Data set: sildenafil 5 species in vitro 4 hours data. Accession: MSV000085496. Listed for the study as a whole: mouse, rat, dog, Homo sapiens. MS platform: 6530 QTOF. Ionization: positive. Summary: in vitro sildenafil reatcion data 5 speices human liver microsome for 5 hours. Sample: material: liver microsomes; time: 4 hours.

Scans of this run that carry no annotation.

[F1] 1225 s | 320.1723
> 100.0508 / 1000
> 118.0858 / 78
> 118.1124 / 48
> 125.0662 / 105
> 140.8984 / 227
> 144.9122 / 346
> 151.1003 / 636
> 165.0205 / 133
> 171.0606 / 334
> 172.0849 / 312
> 173.9871 / 57
> 184.8977 / 85
> 202.9124 / 118
> 207.0388 / 66
> 214.9211 / 217
> 218.8810 / 161
> 220.9229 / 181
> 224.8179 / 47
> 237.1100 / 57

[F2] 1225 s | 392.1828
> 100.0524 / 105
> 109.0617 / 141
> 121.0297 / 160
> 133.0624 / 117
> 137.0594 / 309
> 148.0629 / 113
> 159.0582 / 99
> 166.0956 / 133
> 199.0904 / 194
> 212.0751 / 108
> 227.0906 / 259
> 228.0978 / 143
> 239.1381 / 130
> 241.0671 / 198
> 241.0962 / 164
> 254.0753 / 238
> 255.1209 / 425
> 256.0914 / 182
> 269.1082 / 123
> 283.1138 / 561
> 284.1363 / 105
> 285.1342 / 267
> 296.1305 / 99
> 299.1175 / 1000
> 300.1235 / 94
> 311.1387 / 135
> 335.0682 / 240
> 364.0936 / 99

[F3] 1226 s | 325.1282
> 121.0643 / 251
> 131.0883 / 199
> 135.0732 / 143
> 142.0843 / 307
> 148.9255 / 250
> 152.9000 / 123
> 152.9557 / 122
> 164.9729 / 254
> 167.0792 / 391
> 177.0190 / 56
> 184.9757 / 489
> 202.9082 / 1000
> 202.9505 / 175
> 204.9036 / 294
> 204.9595 / 77
> 209.8683 / 144
> 220.9184 / 187
> 229.7704 / 58
> 264.8807 / 77
> 303.8685 / 122
> 319.1353 / 60

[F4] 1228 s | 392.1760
> 100.0501 / 426
> 119.0506 / 174
> 127.0569 / 188
> 136.0539 / 304
> 155.0369 / 160
> 164.0805 / 248
> 199.0173 / 139
> 211.0958 / 132
> 213.0833 / 130
> 226.0876 / 139
> 227.0956 / 242
> 238.0931 / 123
> 239.1012 / 153
> 240.0758 / 237
> 254.0833 / 239
> 255.1249 / 838
> 256.1065 / 362
> 257.0939 / 386
> 269.1024 / 230
> 270.1107 / 131
> 283.1221 / 619
> 284.1270 / 443
> 299.1156 / 1000
> 300.1180 / 575
> 320.0532 / 197
> 334.0549 / 150
> 335.0813 / 349
> 348.0733 / 225

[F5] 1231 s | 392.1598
> 100.0496 / 193
> 135.0806 / 190
> 136.0516 / 261
> 138.0771 / 88
> 166.0997 / 275
> 197.0906 / 98
> 225.0740 / 110
> 226.0819 / 135
> 234.1356 / 100
> 241.0756 / 115
> 241.1059 / 89
> 254.0838 / 437
> 255.1225 / 499
> 256.0977 / 578
> 257.1044 / 225
> 267.0867 / 161
> 269.1032 / 296
> 283.1190 / 500
> 284.1282 / 294
> 285.1370 / 97
> 298.1393 / 99
> 299.1154 / 1000
> 300.1158 / 209
> 320.0385 / 127
> 335.0731 / 165
> 348.0777 / 87
> 363.0932 / 112
> 364.1103 / 115

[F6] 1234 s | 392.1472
> 100.0463 / 96
> 122.0318 / 131
> 136.0525 / 376
> 137.0514 / 81
> 166.0976 / 343
> 167.0979 / 85
> 200.0808 / 110
> 211.0690 / 83
> 213.0711 / 83
> 214.0840 / 113
> 225.0862 / 89
> 227.0995 / 295
> 228.1055 / 139
> 253.0697 / 105
> 254.0911 / 308
> 255.1228 / 677
> 256.1002 / 756
> 257.1042 / 84
> 267.0960 / 251
> 269.0989 / 591
> 281.1045 / 119
> 283.1211 / 1000
> 284.1270 / 573
> 297.1242 / 85
> 299.1164 / 620
> 300.1192 / 302
> 335.0734 / 302
> 364.1098 / 140

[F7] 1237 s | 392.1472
> 109.0647 / 97
> 120.0438 / 94
> 122.0342 / 128
> 136.0511 / 304
> 137.0558 / 151
> 166.0973 / 285
> 186.0679 / 94
> 198.0800 / 106
> 212.0679 / 156
> 213.0805 / 146
> 226.0920 / 105
> 227.0951 / 299
> 239.0645 / 244
> 241.0763 / 295
> 254.0787 / 411
> 255.1241 / 724
> 256.1023 / 799
> 257.1060 / 159
> 269.1060 / 333
> 278.1044 / 117
> 281.1020 / 107
> 283.1185 / 930
> 284.1281 / 622
> 285.1292 / 178
> 299.1172 / 1000
> 300.1201 / 136
> 334.0573 / 110
> 335.0767 / 250

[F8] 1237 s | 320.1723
> 100.0180 / 365
> 100.0476 / 1000
> 101.0507 / 191
> 113.0572 / 100
> 114.9471 / 231
> 116.0642 / 452
> 125.0578 / 250
> 130.9606 / 172
> 143.0326 / 122
> 153.1676 / 60
> 159.0785 / 150
> 162.9471 / 41
> 164.9184 / 82
> 165.1835 / 41
> 198.9244 / 489
> 202.9082 / 350
> 202.9652 / 73
> 209.8654 / 41
> 220.9226 / 57
> 230.7620 / 41
> 250.1013 / 41
> 266.7091 / 42
> 303.9748 / 65

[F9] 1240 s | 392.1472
> 122.0404 / 148
> 136.0523 / 368
> 166.1001 / 487
> 186.0625 / 148
> 198.0872 / 116
> 212.0781 / 127
> 213.0805 / 160
> 225.0797 / 127
> 226.0900 / 177
> 227.0899 / 185
> 253.0695 / 145
> 254.0799 / 399
> 255.1226 / 888
> 256.0976 / 1000
> 257.1001 / 193
> 267.0921 / 119
> 268.0933 / 148
> 269.1033 / 385
> 283.1214 / 640
> 284.1252 / 664
> 285.1261 / 172
> 297.1327 / 117
> 299.1142 / 822
> 300.1189 / 167
> 311.1433 / 115
> 335.0707 / 276
> 362.0918 / 111
> 364.1059 / 144

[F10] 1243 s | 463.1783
> 103.0536 / 26
> 136.0518 / 26
> 143.0592 / 47
> 158.0194 / 32
> 159.1164 / 36
> 165.1104 / 24
> 189.0914 / 32
> 211.0669 / 30
> 254.0802 / 206
> 255.1196 / 95
> 256.0936 / 53
> 268.1271 / 29
> 282.1121 / 92
> 283.1191 / 1000
> 284.1208 / 262
> 285.1319 / 80
> 297.1164 / 36
> 299.1141 / 224
> 300.1128 / 30
> 302.7989 / 41
> 311.1490 / 174
> 312.1528 / 107
> 313.1778 / 28
> 327.1477 / 50
> 364.0999 / 40
> 365.0936 / 159
> 392.1443 / 24
> 393.1170 / 59

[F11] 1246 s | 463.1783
> 135.0578 / 37
> 155.1052 / 31
> 164.0837 / 29
> 171.0692 / 28
> 186.0645 / 40
> 218.1228 / 29
> 223.0827 / 35
> 226.0801 / 60
> 239.0925 / 52
> 252.0869 / 31
> 254.0853 / 91
> 255.1214 / 120
> 256.1252 / 46
> 267.0879 / 46
> 278.1254 / 54
> 282.1120 / 58
> 283.1204 / 1000
> 284.1230 / 411
> 285.1410 / 55
> 296.1268 / 77
> 299.1141 / 151
> 311.1496 / 232
> 312.1556 / 108
> 313.1539 / 49
> 314.1624 / 50
> 328.1474 / 41
> 365.0879 / 174
> 393.1232 / 67

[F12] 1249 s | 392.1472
> 136.0496 / 315
> 164.0786 / 89
> 166.0986 / 396
> 167.1003 / 89
> 186.0653 / 81
> 213.0788 / 99
> 226.0908 / 164
> 227.0937 / 203
> 238.0942 / 99
> 239.0883 / 166
> 241.0765 / 104
> 253.0724 / 108
> 254.0829 / 334
> 255.1212 / 565
> 256.0999 / 765
> 257.1060 / 159
> 267.0950 / 177
> 269.1037 / 409
> 270.1075 / 82
> 283.1197 / 884
> 284.1271 / 525
> 285.1279 / 191
> 297.1336 / 86
> 299.1140 / 1000
> 300.1145 / 177
> 335.0699 / 282
> 348.0816 / 100
> 364.1089 / 169

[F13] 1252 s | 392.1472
> 136.0502 / 229
> 137.0595 / 92
> 148.0591 / 81
> 158.0703 / 79
> 166.0967 / 333
> 185.0742 / 66
> 186.0656 / 76
> 225.0791 / 107
> 226.0818 / 104
> 227.0925 / 76
> 239.0820 / 104
> 241.0718 / 141
> 253.0706 / 81
> 254.0819 / 205
> 255.1221 / 486
> 256.1001 / 416
> 257.0978 / 113
> 266.0883 / 81
> 267.0891 / 109
> 269.1054 / 171
> 283.1184 / 581
> 284.1272 / 421
> 285.1282 / 62
> 299.1162 / 1000
> 300.1196 / 106
> 335.0699 / 222
> 348.0728 / 66
> 364.1107 / 79

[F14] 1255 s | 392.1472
> 121.0714 / 89
> 136.0520 / 377
> 166.0988 / 260
> 197.0854 / 88
> 199.0741 / 86
> 212.0754 / 87
> 213.0721 / 105
> 214.0851 / 84
> 225.0844 / 109
> 226.0876 / 124
> 227.1010 / 191
> 228.1129 / 110
> 240.0775 / 79
> 241.0830 / 127
> 254.0847 / 255
> 255.1208 / 679
> 256.0966 / 874
> 257.0995 / 177
> 269.1041 / 257
> 283.1191 / 512
> 284.1253 / 483
> 297.1318 / 101
> 299.1163 / 1000
> 300.1155 / 179
> 311.1546 / 83
> 334.0596 / 78
> 335.0681 / 238
> 364.1025 / 133

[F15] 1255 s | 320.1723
> 100.0498 / 1000
> 100.8871 / 69
> 101.0436 / 191
> 134.8995 / 362
> 140.9794 / 55
> 154.1812 / 56
> 159.9041 / 199
> 165.9211 / 194
> 185.8408 / 108
> 186.9100 / 270
> 202.9158 / 269
> 202.9647 / 76
> 203.7652 / 54
> 211.8205 / 69
> 223.7719 / 65
> 249.2495 / 118
> 278.1327 / 200
> 287.3172 / 58
> 310.7289 / 54

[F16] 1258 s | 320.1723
> 100.0485 / 1000
> 101.0459 / 238
> 101.9059 / 98
> 102.9899 / 61
> 113.0905 / 50
> 115.0776 / 49
> 125.0615 / 301
> 126.0603 / 506
> 128.1190 / 247
> 142.9026 / 68
> 153.0455 / 175
> 167.0813 / 229
> 170.1236 / 53
> 177.9336 / 816
> 177.9782 / 130
> 178.0946 / 50
> 184.8960 / 245
> 197.8534 / 124
> 198.9301 / 541
> 202.0812 / 343
> 202.1182 / 146
> 202.9082 / 58
> 216.7630 / 50
> 220.9310 / 457
> 232.9345 / 59
> 269.1813 / 59
> 276.0826 / 262
> 291.9904 / 51

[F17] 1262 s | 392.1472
> 100.0494 / 131
> 121.0630 / 136
> 136.0528 / 319
> 186.0615 / 245
> 196.1243 / 456
> 198.1038 / 109
> 211.0773 / 136
> 213.0757 / 109
> 214.0976 / 110
> 225.0755 / 117
> 226.0881 / 127
> 227.0931 / 112
> 239.1055 / 112
> 254.0850 / 310
> 255.1230 / 382
> 256.0974 / 529
> 257.1001 / 150
> 267.0835 / 94
> 269.1062 / 150
> 283.1211 / 516
> 284.1204 / 422
> 298.1384 / 108
> 299.0450 / 104
> 299.1162 / 1000
> 311.1561 / 115
> 335.0660 / 182
> 350.0746 / 97
> 364.1030 / 112

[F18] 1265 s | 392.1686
> 100.0465 / 267
> 119.0514 / 166
> 122.9671 / 133
> 136.0469 / 187
> 149.0744 / 129
> 157.0634 / 226
> 164.0820 / 262
> 166.0968 / 495
> 171.0582 / 158
> 185.0976 / 129
> 197.0823 / 163
> 226.0564 / 176
> 229.1105 / 202
> 233.1051 / 128
> 240.1092 / 240
> 241.0788 / 281
> 254.0797 / 397
> 255.1273 / 1000
> 256.1059 / 819
> 267.0971 / 279
> 268.1455 / 186
> 269.1019 / 356
> 283.1182 / 651
> 284.1257 / 510
> 299.1110 / 624
> 300.1102 / 217
> 320.8376 / 179
> 364.1111 / 292

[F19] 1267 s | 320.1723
> 100.0479 / 1000
> 101.0500 / 135
> 110.9685 / 81
> 111.1266 / 32
> 115.0337 / 87
> 123.0759 / 110
> 125.0560 / 218
> 130.8932 / 174
> 139.0860 / 47
> 139.9210 / 37
> 140.9590 / 74
> 142.0824 / 38
> 152.9160 / 138
> 153.0474 / 56
> 174.9472 / 31
> 178.8672 / 57
> 181.0745 / 46
> 196.9650 / 275
> 222.8527 / 45
> 244.0441 / 31
> 261.1874 / 156
> 272.2235 / 50
> 308.1001 / 44
> 316.0797 / 31

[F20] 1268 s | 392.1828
> 100.0471 / 346
> 101.0438 / 231
> 105.0698 / 273
> 108.0547 / 401
> 123.0485 / 154
> 137.0537 / 347
> 166.0972 / 255
> 188.0549 / 159
> 225.0730 / 150
> 226.0837 / 169
> 228.0748 / 342
> 228.1127 / 133
> 253.0815 / 188
> 254.0831 / 367
> 255.1083 / 410
> 255.1595 / 383
> 256.1015 / 1000
> 267.0919 / 311
> 269.1107 / 447
> 270.1357 / 143
> 282.8814 / 137
> 283.1144 / 849
> 284.1203 / 333
> 285.1344 / 170
> 299.1080 / 497
> 300.1081 / 371
> 362.0859 / 169
> 364.1288 / 133

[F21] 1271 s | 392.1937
> 100.0462 / 513
> 123.0412 / 225
> 129.0695 / 293
> 136.0562 / 619
> 138.0641 / 215
> 150.0548 / 427
> 154.0761 / 267
> 184.9166 / 201
> 186.9143 / 327
> 199.0852 / 318
> 200.9964 / 344
> 201.0808 / 1000
> 213.9528 / 367
> 239.0196 / 160
> 245.0852 / 202
> 254.0784 / 321
> 255.1057 / 406
> 256.1050 / 305
> 260.8583 / 155
> 267.1159 / 280
> 283.1320 / 797
> 285.1352 / 192
> 299.1144 / 730
> 334.0578 / 559
> 335.0630 / 241
> 336.0641 / 182
> 348.0806 / 223
> 364.1071 / 182

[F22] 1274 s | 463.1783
> 157.0581 / 56
> 167.0817 / 46
> 182.0544 / 60
> 214.0580 / 122
> 225.0809 / 57
> 230.1148 / 56
> 234.8125 / 65
> 238.0761 / 68
> 241.0669 / 141
> 254.0777 / 134
> 255.1237 / 208
> 268.1078 / 105
> 269.0984 / 155
> 278.1122 / 68
> 279.1176 / 92
> 282.1131 / 133
> 283.1198 / 1000
> 284.1211 / 283
> 284.7553 / 47
> 285.1302 / 71
> 299.1081 / 172
> 300.1413 / 74
> 306.8499 / 91
> 311.1501 / 143
> 313.1540 / 110
> 335.0637 / 48
> 365.0957 / 95
> 366.0883 / 71

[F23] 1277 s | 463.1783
> 136.0604 / 109
> 145.0983 / 159
> 210.0481 / 85
> 226.1059 / 41
> 239.0984 / 92
> 240.0884 / 151
> 246.8014 / 93
> 253.0598 / 48
> 254.0716 / 116
> 255.1234 / 171
> 267.0920 / 65
> 268.0946 / 55
> 283.1219 / 1000
> 284.1267 / 172
> 285.1526 / 106
> 287.7987 / 79
> 296.1271 / 89
> 299.1139 / 58
> 303.0393 / 45
> 305.8159 / 175
> 311.1525 / 312
> 312.1490 / 227
> 320.7869 / 69
> 332.9441 / 50
> 345.1118 / 96
> 360.1036 / 102
> 365.0797 / 90
> 396.7125 / 62

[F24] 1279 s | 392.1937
> 100.0489 / 1000
> 102.0488 / 215
> 109.0645 / 520
> 114.9711 / 116
> 117.0712 / 545
> 136.0542 / 335
> 136.0839 / 134
> 136.9334 / 317
> 166.1119 / 144
> 173.0306 / 201
> 180.8645 / 90
> 211.1094 / 136
> 213.9126 / 194
> 214.0814 / 401
> 218.9344 / 144
> 242.8358 / 181
> 244.9034 / 333
> 255.1147 / 195
> 256.1020 / 267
> 269.1004 / 323
> 269.1534 / 189
> 278.1195 / 91
> 283.1002 / 294
> 284.1119 / 298
> 286.9226 / 168
> 297.3443 / 83
> 299.1067 / 172
> 348.0780 / 80

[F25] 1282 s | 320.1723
> 100.0074 / 116
> 100.0438 / 1000
> 100.1140 / 53
> 101.0204 / 126
> 105.0661 / 100
> 145.1017 / 223
> 148.1380 / 44
> 152.9520 / 188
> 154.9944 / 66
> 156.0728 / 91
> 156.8857 / 93
> 156.9885 / 41
> 164.9174 / 133
> 174.8573 / 257
> 179.2046 / 66
> 184.8898 / 165
> 198.9313 / 108
> 200.8920 / 132
> 202.9055 / 817
> 202.9653 / 50
> 205.0789 / 45
> 226.1572 / 135
> 299.1535 / 50
> 307.7609 / 43

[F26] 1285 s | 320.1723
> 100.0458 / 1000
> 100.0844 / 110
> 100.1145 / 64
> 104.9358 / 155
> 121.0787 / 40
> 125.0560 / 473
> 150.1097 / 50
> 150.8936 / 78
> 150.9322 / 49
> 159.8988 / 101
> 159.9342 / 47
> 184.9050 / 78
> 185.8252 / 55
> 189.1097 / 224
> 189.1604 / 43
> 198.9335 / 156
> 202.8952 / 125
> 220.9156 / 219
> 230.8331 / 40
> 232.1117 / 109
> 233.0998 / 41
> 248.8430 / 39
> 254.8584 / 41
> 256.8264 / 108
> 258.9307 / 39
> 284.9113 / 48
> 303.2582 / 41
> 314.0070 / 46

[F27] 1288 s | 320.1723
> 100.0506 / 1000
> 101.0453 / 433
> 101.1276 / 45
> 102.0664 / 183
> 102.9147 / 75
> 115.0527 / 142
> 125.0581 / 200
> 141.0627 / 266
> 141.0992 / 38
> 161.0164 / 53
> 171.9377 / 83
> 188.9440 / 37
> 192.0570 / 38
> 201.9180 / 649
> 201.9500 / 310
> 210.1214 / 217
> 239.9034 / 52
> 269.8408 / 247
> 278.2175 / 40

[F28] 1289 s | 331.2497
> 105.0700 / 1000
> 105.1328 / 53
> 107.0853 / 867
> 107.9096 / 44
> 109.1030 / 804
> 117.0647 / 57
> 119.0992 / 179
> 121.1006 / 938
> 122.0899 / 521
> 122.1245 / 95
> 124.1197 / 199
> 128.0601 / 326
> 131.1001 / 115
> 135.1080 / 54
> 145.1019 / 213
> 169.0960 / 153
> 182.9662 / 314
> 187.0647 / 193
> 192.0728 / 45
> 192.9619 / 292
> 195.0300 / 67
> 235.8285 / 243
> 236.8130 / 76
> 310.9510 / 44
> 314.9714 / 44
> 318.2716 / 45
> 324.2242 / 47

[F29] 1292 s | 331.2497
> 105.0692 / 877
> 106.0861 / 284
> 107.0841 / 1000
> 109.1013 / 584
> 109.9700 / 192
> 115.0505 / 245
> 117.0534 / 564
> 119.0781 / 431
> 120.0889 / 81
> 125.0974 / 143
> 131.0870 / 60
> 133.8751 / 56
> 134.1072 / 461
> 135.1161 / 477
> 137.1297 / 187
> 140.9474 / 65
> 141.0699 / 191
> 143.0840 / 162
> 159.0615 / 73
> 161.0854 / 91
> 166.9540 / 250
> 178.0838 / 131
> 189.1289 / 49
> 216.9028 / 124
> 221.1570 / 253
> 258.1851 / 53
> 296.1214 / 54
> 309.8110 / 80

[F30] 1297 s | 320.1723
> 100.0480 / 1000
> 100.1227 / 52
> 100.9003 / 34
> 101.0463 / 65
> 110.0963 / 98
> 115.9822 / 311
> 125.0627 / 489
> 140.9080 / 218
> 148.1021 / 33
> 148.9951 / 45
> 156.0508 / 175
> 160.9075 / 78
> 174.9536 / 325
> 184.2383 / 65
> 202.9075 / 777
> 208.2514 / 46
> 212.1292 / 92
> 280.8864 / 39
> 282.8662 / 46

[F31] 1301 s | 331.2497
> 103.0520 / 198
> 105.0729 / 911
> 106.0701 / 72
> 107.0411 / 74
> 107.0850 / 1000
> 109.1029 / 672
> 110.1033 / 334
> 117.0604 / 87
> 118.0734 / 96
> 119.0835 / 176
> 121.0974 / 165
> 122.1077 / 256
> 127.0562 / 82
> 128.0645 / 222
> 131.0826 / 245
> 133.0639 / 149
> 140.9062 / 116
> 143.0871 / 94
> 145.0936 / 73
> 147.1149 / 149
> 151.0450 / 160
> 152.9020 / 118
> 152.9390 / 74
> 157.0508 / 100
> 159.1235 / 140
> 160.9164 / 84
> 214.8628 / 124
> 231.1032 / 204

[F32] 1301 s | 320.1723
> 100.0471 / 1000
> 100.1380 / 65
> 101.0585 / 71
> 110.9758 / 71
> 121.1547 / 64
> 125.0549 / 92
> 152.8979 / 164
> 157.0233 / 36
> 162.9196 / 53
> 168.9035 / 691
> 172.8560 / 396
> 173.0144 / 43
> 173.1346 / 40
> 198.9259 / 86
> 198.9967 / 36
> 202.9085 / 282
> 206.1132 / 53
> 284.7661 / 35
> 303.7759 / 558
> 303.8650 / 36

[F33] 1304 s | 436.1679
> 103.0516 / 24
> 136.0492 / 47
> 166.0975 / 104
> 219.1279 / 26
> 226.0848 / 29
> 227.1095 / 21
> 239.0931 / 23
> 240.1044 / 21
> 241.0969 / 21
> 253.0726 / 23
> 254.0796 / 206
> 255.1209 / 175
> 256.1011 / 117
> 267.1024 / 26
> 268.1041 / 30
> 269.1308 / 23
> 278.1115 / 40
> 282.1121 / 70
> 283.1194 / 1000
> 284.1237 / 234
> 297.1369 / 30
> 299.1128 / 255
> 300.1212 / 83
> 311.1515 / 71
> 312.1563 / 43
> 365.0904 / 194
> 366.0941 / 57
> 367.0951 / 24

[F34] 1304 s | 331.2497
> 105.0691 / 1000
> 106.0758 / 193
> 107.0862 / 984
> 108.0877 / 167
> 109.1011 / 402
> 111.0780 / 389
> 115.0541 / 131
> 117.0727 / 277
> 119.0882 / 584
> 121.0967 / 453
> 123.0791 / 179
> 123.1164 / 321
> 124.0821 / 69
> 125.0938 / 161
> 129.0721 / 91
> 130.0813 / 106
> 131.0887 / 172
> 131.1723 / 49
> 133.1017 / 183
> 134.9895 / 92
> 136.0643 / 106
> 145.1045 / 66
> 147.1161 / 49
> 147.1616 / 34
> 149.0936 / 255
> 156.0881 / 72
> 171.9109 / 31
> 256.8309 / 80

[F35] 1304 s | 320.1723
> 100.0488 / 830
> 101.0239 / 80
> 101.0441 / 45
> 109.1022 / 154
> 114.9528 / 340
> 114.9798 / 191
> 125.0549 / 37
> 133.0663 / 129
> 133.8798 / 117
> 138.9942 / 209
> 148.9483 / 167
> 186.1832 / 56
> 202.9050 / 221
> 225.8697 / 1000
> 225.9727 / 33
> 226.0513 / 78
> 256.8353 / 92
> 260.8687 / 37
> 283.7913 / 31
> 317.2308 / 31

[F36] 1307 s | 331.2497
> 105.0687 / 798
> 106.0746 / 198
> 107.0881 / 279
> 109.0634 / 212
> 109.1001 / 401
> 111.0815 / 119
> 116.8692 / 99
> 117.0720 / 341
> 119.0875 / 1000
> 121.1031 / 665
> 124.1219 / 97
> 129.0697 / 371
> 130.0785 / 277
> 131.0861 / 147
> 132.0916 / 130
> 134.8927 / 99
> 135.1182 / 157
> 136.1221 / 177
> 139.1180 / 170
> 145.0924 / 259
> 147.1090 / 109
> 159.1201 / 238
> 173.1346 / 277
> 174.8311 / 117
> 175.9168 / 130
> 182.9328 / 162
> 214.8731 / 116
> 228.0515 / 144

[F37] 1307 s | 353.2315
> 106.0696 / 61
> 109.1082 / 72
> 119.0367 / 138
> 123.8482 / 56
> 138.9928 / 247
> 139.0679 / 49
> 140.9530 / 379
> 157.0452 / 589
> 157.0915 / 238
> 165.0814 / 210
> 176.0370 / 403
> 176.0634 / 266
> 176.1068 / 65
> 181.0844 / 141
> 183.0582 / 250
> 193.0806 / 1000
> 195.0117 / 50
> 197.1107 / 97
> 202.9082 / 604
> 205.0705 / 150
> 205.1112 / 213
> 208.0938 / 218
> 220.9234 / 245
> 246.1072 / 101
> 274.1427 / 98
> 287.1862 / 56
> 297.1553 / 696
> 299.1790 / 442

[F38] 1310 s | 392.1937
> 100.0510 / 1000
> 101.0463 / 131
> 107.1014 / 46
> 128.1111 / 56
> 133.0142 / 79
> 160.0836 / 205
> 165.0666 / 87
> 170.0865 / 90
> 185.0831 / 140
> 200.0845 / 119
> 202.0765 / 70
> 216.9222 / 185
> 245.8932 / 115
> 249.1321 / 72
> 253.9794 / 70
> 258.8627 / 143
> 267.0895 / 315
> 278.9884 / 46
> 315.6935 / 44
> 329.6671 / 53
> 334.1307 / 52
> 335.0731 / 71
> 337.8031 / 45
> 346.7645 / 46
> 370.7655 / 53
> 386.9774 / 52

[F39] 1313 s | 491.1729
> 103.0556 / 45
> 111.0439 / 83
> 150.0136 / 38
> 183.0619 / 48
> 187.0688 / 66
> 213.0794 / 42
> 215.1518 / 70
> 228.1121 / 58
> 237.9759 / 96
> 253.0722 / 186
> 255.0796 / 183
> 255.1192 / 160
> 256.1013 / 78
> 269.1309 / 41
> 282.1066 / 74
> 283.1226 / 1000
> 283.8626 / 49
> 284.1203 / 283
> 285.1215 / 168
> 289.8689 / 58
> 296.1257 / 115
> 299.1056 / 81
> 311.1512 / 152
> 312.1554 / 233
> 331.0847 / 195
> 350.0767 / 74
> 360.0276 / 39
> 365.0948 / 132

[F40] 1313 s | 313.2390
> 102.9607 / 342
> 102.9847 / 147
> 105.0728 / 88
> 116.9581 / 78
> 121.1032 / 1000
> 133.1015 / 337
> 135.9677 / 74
> 136.9249 / 147
> 140.9124 / 753
> 140.9998 / 68
> 151.9080 / 343
> 165.0582 / 59
> 165.0805 / 59
> 167.0279 / 78
> 199.9342 / 205
> 209.8056 / 63
> 262.8724 / 777

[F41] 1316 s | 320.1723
> 100.0479 / 1000
> 110.9722 / 290
> 110.9999 / 110
> 115.0959 / 46
> 117.0665 / 214
> 121.1047 / 212
> 125.0601 / 170
> 126.0226 / 49
> 128.9414 / 300
> 132.8808 / 83
> 147.1075 / 46
> 160.9042 / 209
> 163.1091 / 194
> 167.1765 / 65
> 170.9063 / 201
> 181.8733 / 221
> 184.9155 / 417
> 186.1065 / 55
> 186.9327 / 168
> 190.1577 / 46
> 203.2426 / 55
> 265.8502 / 57

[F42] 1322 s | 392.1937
> 100.0486 / 156
> 101.0534 / 122
> 117.0658 / 339
> 127.0531 / 100
> 134.0566 / 552
> 152.9544 / 90
> 153.0644 / 1000
> 171.0612 / 222
> 181.1162 / 104
> 182.0869 / 178
> 197.0968 / 211
> 224.8760 / 192
> 226.1025 / 219
> 226.8312 / 67
> 227.0201 / 354
> 228.0974 / 91
> 228.9967 / 677
> 256.1310 / 150
> 284.9987 / 233
> 294.8357 / 215
> 296.2397 / 56
> 304.7831 / 133
> 304.8230 / 78
> 321.7483 / 97
> 323.7383 / 55
> 348.0676 / 191

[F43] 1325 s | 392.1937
> 100.0494 / 1000
> 107.1409 / 61
> 137.1154 / 117
> 170.7925 / 50
> 201.0472 / 103
> 211.8833 / 109
> 216.9209 / 423
> 218.0290 / 42
> 221.8252 / 42
> 226.0556 / 258
> 226.2278 / 59
> 239.9232 / 67
> 258.8401 / 322
> 269.0968 / 50
> 271.0700 / 61
> 276.9647 / 243
> 293.1367 / 80
> 299.1017 / 160
> 303.2351 / 43
> 306.8043 / 44
> 335.0652 / 170
> 338.2554 / 51
> 372.9507 / 266

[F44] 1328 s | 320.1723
> 100.0514 / 1000
> 100.0940 / 48
> 100.9233 / 79
> 103.0071 / 64
> 111.1447 / 48
> 121.9506 / 56
> 126.0632 / 401
> 126.8839 / 237
> 150.0451 / 64
> 152.9094 / 58
> 155.9007 / 224
> 155.9315 / 44
> 165.0387 / 74
> 172.9535 / 192
> 202.8371 / 219
> 207.1053 / 200
> 214.8647 / 67
> 244.8899 / 135
> 249.1501 / 56
> 254.1765 / 54
> 259.8546 / 51
> 269.9723 / 43
> 303.1765 / 48
> 318.6616 / 124

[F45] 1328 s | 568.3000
> 100.0478 / 1000
> 100.1284 / 66
> 192.0702 / 228
> 229.2817 / 50
> 257.9473 / 86
> 337.8358 / 77
> 339.0323 / 441
> 353.1990 / 57
> 367.1061 / 305
> 369.1371 / 346
> 391.0304 / 47
> 438.6512 / 47
> 445.4635 / 47
> 488.7650 / 47
> 508.1263 / 95
> 508.1668 / 72
> 508.5415 / 47
> 510.0005 / 66
> 510.0401 / 56
> 511.8257 / 67

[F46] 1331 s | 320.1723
> 100.0466 / 1000
> 100.1039 / 60
> 101.0455 / 251
> 109.9866 / 60
> 116.9685 / 56
> 119.1051 / 29
> 125.0662 / 296
> 128.9656 / 244
> 152.9480 / 33
> 158.0573 / 79
> 178.9487 / 234
> 181.0723 / 32
> 188.2063 / 24
> 194.0612 / 28
> 199.1906 / 28
> 212.0544 / 170
> 220.9039 / 32
> 281.0783 / 28
> 299.9068 / 28

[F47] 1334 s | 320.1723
> 100.0510 / 1000
> 100.9152 / 61
> 101.0595 / 362
> 102.0660 / 121
> 107.0394 / 180
> 121.0939 / 99
> 143.0263 / 132
> 143.0693 / 58
> 146.9305 / 29
> 160.8672 / 38
> 164.8894 / 41
> 167.0818 / 94
> 167.1244 / 51
> 171.0651 / 91
> 171.0991 / 46
> 175.0856 / 93
> 184.8966 / 338
> 184.9848 / 41
> 244.0158 / 103
> 244.9270 / 64
> 245.1274 / 36
> 246.2221 / 36
> 258.0471 / 31
> 272.9681 / 31

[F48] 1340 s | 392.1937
> 100.0470 / 1000
> 100.1227 / 38
> 101.0188 / 38
> 101.0507 / 125
> 117.0604 / 91
> 127.0336 / 85
> 135.0591 / 176
> 136.0624 / 328
> 162.9128 / 44
> 176.0647 / 132
> 176.1138 / 48
> 179.8266 / 24
> 185.0403 / 89
> 214.8581 / 300
> 216.8978 / 38
> 216.9736 / 24
> 232.8882 / 95
> 315.9669 / 52
> 362.3811 / 94
> 368.6632 / 24

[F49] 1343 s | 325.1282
> 105.0653 / 377
> 109.0757 / 133
> 111.9817 / 110
> 118.9351 / 54
> 119.9737 / 64
> 128.8906 / 606
> 146.9675 / 162
> 155.1584 / 66
> 162.8817 / 236
> 164.8736 / 258
> 185.1087 / 87
> 186.1973 / 110
> 194.8738 / 596
> 202.9107 / 532
> 203.0860 / 75
> 206.1857 / 136
> 208.9724 / 259
> 214.1248 / 66
> 220.9142 / 1000
> 244.2767 / 64
> 255.7624 / 54
> 265.2884 / 54
> 303.1620 / 59
> 319.1404 / 65

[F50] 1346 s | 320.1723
> 100.0027 / 57
> 100.0492 / 1000
> 100.0791 / 171
> 102.9218 / 518
> 124.9922 / 304
> 128.9321 / 47
> 140.9490 / 161
> 171.0756 / 78
> 174.9732 / 475
> 175.1421 / 56
> 175.1951 / 57
> 180.1319 / 58
> 194.0521 / 40
> 212.1698 / 94
> 212.2146 / 52
> 219.7925 / 50
> 288.9254 / 47
> 304.3343 / 55
> 308.0756 / 42
> 316.3325 / 47

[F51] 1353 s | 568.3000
> 100.0487 / 1000
> 100.0986 / 73
> 142.0723 / 182
> 161.0798 / 81
> 192.0810 / 278
> 199.0209 / 58
> 221.1783 / 37
> 245.7366 / 52
> 284.1186 / 52
> 319.2120 / 37
> 320.9531 / 37
> 336.0168 / 44
> 363.2396 / 184
> 363.3080 / 44
> 365.1175 / 120
> 368.3682 / 39
> 377.8715 / 51
> 414.8465 / 213
> 418.0494 / 51
> 457.2074 / 136
> 457.2847 / 45
> 483.2396 / 88
> 495.2938 / 37
> 498.4583 / 58
> 511.2561 / 58
> 521.3627 / 37
